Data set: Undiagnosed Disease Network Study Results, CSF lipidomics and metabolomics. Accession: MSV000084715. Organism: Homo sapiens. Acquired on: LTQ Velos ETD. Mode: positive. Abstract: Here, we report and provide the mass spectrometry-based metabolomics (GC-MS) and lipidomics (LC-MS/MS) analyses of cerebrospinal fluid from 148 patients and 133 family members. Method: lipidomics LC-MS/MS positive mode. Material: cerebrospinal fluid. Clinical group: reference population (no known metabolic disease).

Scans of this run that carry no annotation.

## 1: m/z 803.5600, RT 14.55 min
  203.0748|53
  204.2023|47
  219.1617|999
  220.1640|785
  221.1461|170
  561.1387|32
  729.4997|47
  730.4293|137
  784.5114|43
  785.7661|235
  786.4970|666

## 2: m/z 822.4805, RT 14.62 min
  386.1610|143
  518.3579|101
  604.2845|999
  766.3433|297
  794.5609|114
  805.6448|39

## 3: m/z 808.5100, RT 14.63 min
  152.0067|60
  153.0104|6
  219.1744|30
  220.1774|21
  241.1564|30
  242.1597|18
  370.1736|105
  371.1768|120
  372.1796|37
  588.3402|24
  589.3444|79
  590.3471|84
  808.5143|999

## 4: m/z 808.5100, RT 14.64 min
  241.1119|78
  242.0910|62
  370.1547|430
  371.1141|445
  372.1374|167
  588.2745|236
  589.3087|940
  590.3102|999
  752.3729|110

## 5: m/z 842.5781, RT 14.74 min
  246.0314|103
  410.0258|107
  502.3977|85
  514.3357|90
  522.9833|112
  531.3704|92
  538.3309|109
  588.4025|111
  624.4796|193
  647.8749|163
  653.9013|148
  685.5452|104
  699.6313|88
  700.2552|111
  703.1758|122
  711.1930|130
  721.3611|136
  725.8972|90
  726.5074|116
  729.5784|196
  744.0073|92
  752.8660|178
  754.4919|92
  757.0034|999
  758.1313|429
  768.2387|115
  780.8549|164
  783.8122|505
  784.7630|436
  785.5086|105
  796.6689|107
  798.2944|179
  799.7741|318
  806.6321|87
  824.4700|218
  825.3718|508

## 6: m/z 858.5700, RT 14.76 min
  184.0387|153
  283.1577|117
  334.7048|225
  413.3345|136
  522.2003|113
  586.4329|174
  601.7068|157
  640.4678|177
  658.0662|148
  681.5620|172
  685.6295|156
  725.5933|198
  740.2015|117
  742.4242|179
  773.0272|999
  774.0654|381
  776.5692|397
  781.6537|394
  782.5909|116
  785.0330|149
  798.3525|307
  799.7188|743
  800.8863|343
  802.5353|657
  804.4563|163
  813.6768|208
  814.8994|172
  816.4729|206
  822.4335|434
  823.1171|116
  831.7767|284
  837.9573|258
  840.1099|182
  840.9019|358
  841.6246|408
  849.6506|165

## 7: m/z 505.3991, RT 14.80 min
  133.0454|45
  225.1707|64
  275.3423|47
  311.2699|46
  319.2712|48
  329.2010|42
  341.3927|92
  345.3238|48
  355.1728|49
  373.9428|45
  377.7107|99
  385.0824|100
  386.1100|136
  388.9474|59
  393.3873|41
  407.1713|263
  408.1619|96
  419.1071|124
  420.0405|145
  420.9282|276
  441.4467|44
  445.3044|219
  446.1223|190
  447.1860|359
  448.0896|106
  449.2268|72
  461.0200|195
  462.2871|228
  463.0924|67
  464.8286|63
  469.5693|120
  475.0187|115
  487.3550|619
  488.3094|919
  489.6773|60
  497.0634|999

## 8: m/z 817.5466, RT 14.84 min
  179.1280|53
  203.1583|45
  219.1716|999
  283.0282|30
  461.2354|30
  463.2544|30
  576.2982|77
  632.2916|93
  687.0805|31
  688.3049|178
  732.4778|75
  733.3053|46
  742.9926|58
  744.3354|507
  757.2615|60
  759.4660|45
  781.2289|39
  782.3096|37
  799.6027|65
  800.5806|63

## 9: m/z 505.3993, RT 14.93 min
  210.1125|52
  230.2542|65
  253.2738|41
  299.1244|48
  311.3474|41
  329.2943|91
  356.0925|66
  360.4309|44
  366.1793|51
  372.9968|48
  385.1021|109
  386.2487|77
  387.2441|100
  395.0251|78
  400.3555|46
  403.4338|102
  405.0195|99
  407.1030|285
  419.8454|172
  420.8198|163
  423.1738|142
  427.2420|47
  445.1820|318
  446.0380|221
  447.1806|276
  461.1016|48
  463.8598|44
  467.0061|42
  469.5047|134
  477.2653|36
  487.1696|358
  488.2621|586
  489.1628|41
  496.8274|656
  497.4368|151
  505.4030|999

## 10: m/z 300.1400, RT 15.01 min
  82.9234|33
  95.0981|51
  109.0845|84
  114.1437|51
  137.1160|78
  138.1763|73
  141.1594|61
  153.1931|65
  167.8543|49
  170.0584|120
  171.0022|92
  172.9923|30
  190.1797|65
  208.1577|132
  214.9585|156
  217.2304|50
  226.2231|39
  240.0880|471
  241.1194|342
  242.0566|33
  243.1242|115
  245.1147|51
  253.0874|56
  257.0337|58
  258.9456|34
  262.0860|62
  265.1788|45
  272.2203|152
  277.1759|65
  282.3145|999
  283.1859|874

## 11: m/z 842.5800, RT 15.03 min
  287.0322|42
  430.2518|143
  435.3163|96
  479.1989|218
  480.2949|77
  533.2085|999
  537.4129|42
  555.8234|50
  624.1345|50
  651.1113|34
  699.1606|32
  724.9839|37
  757.3038|211
  758.2380|112
  780.0289|36
  781.0695|33
  782.5269|141
  783.4929|98
  784.5851|247
  785.4282|48
  786.6357|93
  796.7496|44
  798.9431|34
  800.1866|37
  806.3312|62
  807.0856|56
  807.8818|36
  814.8964|34
  823.7262|62
  824.6263|119
  825.6857|121

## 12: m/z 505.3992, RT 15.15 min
  149.0482|77
  165.1498|121
  203.9928|73
  283.0573|249
  287.0760|82
  291.2805|107
  317.1571|117
  320.6825|105
  333.3937|225
  367.7328|77
  376.3785|107
  378.1734|84
  385.2171|220
  387.2825|108
  402.2702|99
  407.5021|88
  418.7575|85
  420.2834|244
  420.9559|294
  423.0542|125
  428.8658|73
  431.5252|96
  443.3058|180
  445.1712|519
  446.2954|346
  447.4651|218
  460.5589|213
  469.4052|273
  470.1296|106
  487.4040|860
  488.4579|722
  489.4819|97
  496.0337|322
  496.8956|369
  497.5409|440
  505.4044|999

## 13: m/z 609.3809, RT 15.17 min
  199.1944|65
  239.9876|40
  283.2390|269
  331.1349|53
  363.0806|109
  367.0214|63
  381.3311|40
  414.4157|52
  417.7616|40
  419.2731|961
  421.4047|43
  423.4845|52
  463.3784|88
  465.2510|73
  469.3532|66
  475.2631|999
  492.9521|61
  519.8753|57
  523.5883|147
  528.0223|46
  546.0694|50
  549.1868|222
  549.8187|52
  551.2097|179
  553.2577|317
  560.4619|51
  564.3627|48
  566.2052|44
  566.9731|99
  571.3394|47
  573.0419|101
  579.4762|75
  590.7980|74
  591.4679|375
  592.3879|483
  600.3997|69

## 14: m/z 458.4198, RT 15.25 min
  156.1086|82
  174.1336|687
  325.3059|999
  440.3762|105
  441.3087|45

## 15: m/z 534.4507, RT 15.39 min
  186.1940|151
  216.1447|96
  229.2416|71
  256.2997|71
  256.9328|64
  349.0758|68
  392.2842|89
  394.2197|83
  395.2885|66
  399.4477|65
  403.1489|63
  413.0626|68
  415.8943|80
  437.0948|69
  447.1180|147
  449.0523|398
  449.8893|241
  451.1241|89
  452.2214|123
  453.0737|107
  464.2540|83
  472.1280|96
  474.3423|312
  474.9985|285
  476.0905|248
  477.0402|372
  490.9287|149
  492.9665|66
  494.3080|63
  498.0214|142
  499.3143|142
  514.9562|82
  516.3114|790
  517.2528|999
  525.2882|116
  526.2705|198

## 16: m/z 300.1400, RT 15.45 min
  143.9348|47
  168.0277|104
  173.1796|68
  196.1605|43
  206.1732|74
  206.9952|55
  209.1294|42
  219.2340|93
  226.2495|134
  227.8285|30
  240.1093|313
  240.8974|238
  245.1296|88
  256.0954|35
  258.2648|42
  259.1179|82
  282.1344|690
  283.1778|999

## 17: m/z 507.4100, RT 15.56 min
  207.0415|88
  223.2021|124
  224.9006|261
  235.2081|89
  240.9585|151
  242.9351|112
  253.0632|438
  270.9975|132
  341.1255|137
  345.1176|123
  371.2250|288
  387.2618|112
  391.1772|164
  395.0555|687
  409.1036|132
  421.4303|190
  422.0894|432
  422.9440|542
  424.9602|198
  433.3345|155
  439.4479|219
  447.0621|946
  448.2059|860
  449.2355|766
  450.0422|261
  451.0602|215
  462.2143|97
  463.2687|234
  464.2195|127
  465.0208|234
  471.1936|577
  472.0995|89
  477.1273|188
  489.3211|999
  490.3164|185
  498.8530|559

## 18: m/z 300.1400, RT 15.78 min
  91.1038|48
  98.9930|32
  150.1072|37
  196.1776|46
  197.2154|31
  207.1964|92
  209.1517|52
  213.2512|42
  219.0305|41
  233.1920|137
  234.1848|62
  240.2477|215
  241.0876|247
  241.9265|31
  243.0688|93
  257.8443|49
  258.9529|39
  271.1691|36
  282.1790|366
  283.2480|999
  283.9252|54

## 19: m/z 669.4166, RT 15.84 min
  222.9707|63
  251.0285|52
  348.2762|33
  359.1870|43
  360.8920|38
  390.1284|34
  406.2271|44
  453.1234|30
  469.5079|45
  553.1233|40
  583.9819|81
  587.0832|31
  595.2441|70
  598.4465|55
  606.4694|127
  609.3655|187
  611.3934|999
  613.3591|205
  624.7171|53
  627.0978|58
  638.4200|32
  651.3903|177
  652.4529|56
  655.4627|34

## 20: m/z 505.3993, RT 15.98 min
  239.3014|134
  283.2827|55
  293.2559|123
  319.2326|80
  343.1713|70
  344.4210|170
  345.1220|114
  355.1939|67
  371.3429|155
  374.2299|135
  375.1577|65
  378.1815|161
  382.1769|79
  385.1061|189
  389.2764|60
  393.1054|78
  407.3356|111
  420.0497|209
  421.0154|340
  423.2307|150
  424.0032|90
  430.4343|80
  444.3628|155
  445.4183|146
  447.0547|308
  448.0113|148
  449.2620|212
  450.1900|100
  469.3430|74
  470.6875|197
  475.4839|83
  477.5062|92
  487.4492|976
  488.3687|421
  496.7509|999
  497.3886|97

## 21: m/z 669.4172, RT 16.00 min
  124.1258|761
  178.9391|704
  220.8718|754
  310.0487|700
  371.0432|687
  443.1553|999
  493.4540|713
  508.2255|684
  522.3968|739

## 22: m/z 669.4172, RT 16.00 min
  311.1125|84
  343.2369|118
  351.2864|102
  355.2530|104
  368.2751|76
  383.1444|120
  421.1865|76
  469.2930|122
  495.2046|79
  507.5262|118
  536.3624|211
  548.4526|104
  551.1376|88
  553.4875|225
  564.8314|135
  582.7914|233
  583.8744|317
  585.2345|444
  587.6290|158
  593.2960|146
  606.2841|348
  609.3555|338
  610.3256|260
  611.2526|680
  611.9474|268
  613.3171|424
  624.8411|216
  625.8855|172
  626.7662|90
  631.3683|233
  633.2402|204
  634.1003|222
  637.3058|118
  638.4490|226
  651.3117|999
  652.3639|268

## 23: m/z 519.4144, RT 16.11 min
  253.1550|91
  267.0721|271
  298.2218|88
  311.2443|211
  330.9861|66
  339.0352|86
  358.3748|98
  377.0117|106
  378.0176|69
  389.0378|67
  391.0503|95
  401.1838|86
  402.9987|68
  420.0944|90
  420.9731|65
  429.2914|214
  433.4518|130
  434.0931|392
  434.9719|446
  436.9873|216
  455.2282|95
  459.0679|502
  460.2928|346
  461.1102|666
  461.9722|142
  463.2870|236
  473.2750|129
  475.1623|123
  476.0747|217
  477.1006|369
  477.8432|97
  483.1190|176
  490.8873|81
  501.3255|999
  502.1687|554
  510.7858|204

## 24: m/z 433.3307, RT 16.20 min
  85.0551|426
  99.1126|199
  127.1195|568
  141.0884|764
  149.0077|238
  223.2138|31
  275.0721|999
  289.0616|978
  293.1089|262
  307.0563|211
  320.8969|80
  322.9706|54
  347.9326|45
  372.8908|34
  375.0031|36
  377.2251|47
  401.4781|47
  415.3743|152
  416.2451|117

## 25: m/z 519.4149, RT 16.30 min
  209.2588|38
  213.0414|40
  273.7020|42
  311.2557|81
  354.3838|55
  362.9272|62
  371.1881|43
  374.3796|35
  384.2332|44
  385.2701|46
  399.2242|68
  401.0464|55
  407.0817|36
  425.0321|48
  433.9466|73
  434.9192|116
  437.2045|84
  445.3807|109
  456.3126|95
  459.2876|196
  460.1320|169
  461.1890|320
  475.4831|79
  476.9618|34
  477.6819|33
  482.6542|78
  484.2577|46
  487.4130|48
  489.1420|43
  490.3469|61
  493.8852|49
  501.5050|999
  502.3064|151
  502.9099|34
  503.6551|51
  510.7608|37

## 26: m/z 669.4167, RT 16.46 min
  584.2009|46
  608.9745|32
  610.8077|135
  611.4346|999
  651.4279|55

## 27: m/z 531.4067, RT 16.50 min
  111.1221|87
  167.2037|41
  185.1794|40
  273.1510|408
  291.1689|322
  345.2092|999
  513.3850|408

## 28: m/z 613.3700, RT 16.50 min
  444.1802|73
  445.1836|94
  499.2399|60
  500.2432|479
  501.2459|999
  556.3063|48
  557.3090|269

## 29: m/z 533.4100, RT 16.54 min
  97.1129|31
  112.1292|46
  125.1211|52
  167.1994|57
  185.2080|55
  186.2224|30
  273.2011|331
  274.1960|391
  275.1761|197
  291.1762|241
  292.1703|269
  293.1588|140
  345.2777|620
  346.2141|999
  347.1633|532
  514.3146|887
  515.3216|409

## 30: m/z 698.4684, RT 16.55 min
  311.2389|31
  553.4520|84
  611.3737|999
  680.3555|47
  681.5353|71

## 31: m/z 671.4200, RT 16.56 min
  375.2691|51
  395.0859|66
  411.2608|47
  430.9850|132
  487.2563|40
  503.2011|30
  541.1996|86
  553.2817|319
  559.3098|253
  571.3212|30
  611.5061|120
  612.3101|999
  613.2687|237
  615.3486|79
  635.3362|30
  653.3708|55
  671.4133|311

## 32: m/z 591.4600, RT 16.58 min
  221.2104|89
  281.2481|45
  309.3490|35
  379.3030|34
  385.1139|416
  386.1865|203
  387.2652|341
  403.1399|145
  421.0676|43
  423.0280|49
  455.1930|36
  459.2666|35
  463.2645|70
  471.1560|54
  474.7683|64
  487.1695|47
  503.7274|55
  506.0317|139
  513.3584|64
  519.1888|74
  530.7918|83
  531.9883|329
  533.4138|731
  534.1415|38
  535.2996|80
  556.0552|88
  573.4310|999
  574.3365|417

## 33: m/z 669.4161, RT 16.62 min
  215.1335|50
  246.1682|46
  307.3118|50
  313.1110|31
  353.6762|48
  370.4326|34
  393.3140|69
  397.3420|35
  401.2697|59
  429.1902|207
  430.1888|37
  488.8601|49
  501.2062|38
  513.3602|57
  565.1291|35
  584.6203|36
  585.3355|38
  609.3674|72
  611.4390|999
  630.7762|64
  651.2511|187
  651.9046|37

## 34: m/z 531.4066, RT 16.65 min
  111.1124|89
  167.1790|50
  185.1507|38
  273.1851|440
  291.1598|315
  345.1996|999
  513.3602|542

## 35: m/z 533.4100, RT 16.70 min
  111.0838|118
  112.0868|39
  125.0335|47
  167.1136|66
  185.1650|47
  273.1487|190
  274.1312|217
  275.1359|399
  291.1297|112
  292.1688|179
  293.1350|269
  345.1989|263
  346.2379|551
  347.1682|999
  513.6171|51
  514.4753|245
  515.3497|799

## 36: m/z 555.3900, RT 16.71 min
  263.1984|105
  264.2023|67
  313.1809|793
  314.1842|999
  315.1765|703
  443.1721|35
  499.2398|139
  555.3932|470

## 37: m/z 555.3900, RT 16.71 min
  313.1665|599
  314.1431|781
  315.1507|999
  499.2028|128

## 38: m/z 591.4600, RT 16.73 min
  203.1704|72
  251.1748|64
  311.2087|75
  316.1967|54
  321.1909|70
  333.0110|53
  350.4107|44
  360.1897|81
  366.1842|187
  385.1777|183
  387.0691|42
  419.4040|80
  507.3565|47
  531.0111|135
  531.8500|143
  532.5428|312
  533.4128|999
  549.0891|116
  555.7854|117
  559.3764|64
  561.4389|149
  569.7006|151
  573.3927|576
  574.4168|609
  575.9944|112

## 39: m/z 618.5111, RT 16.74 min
  418.4287|51
  440.7673|54
  448.3655|30
  475.3405|49
  531.3903|999
  533.0261|53
  534.0851|57
  536.2714|70
  559.2962|117
  561.1439|60
  562.1442|55
  569.8535|31
  600.5706|220
  601.4011|54

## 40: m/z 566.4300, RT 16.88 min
  97.1010|48
  102.9846|157
  103.9880|39
  104.9805|136
  111.1165|53
  120.9953|999
  121.9988|165
  122.9911|897
  193.0164|143
  194.0185|47
  195.0114|162
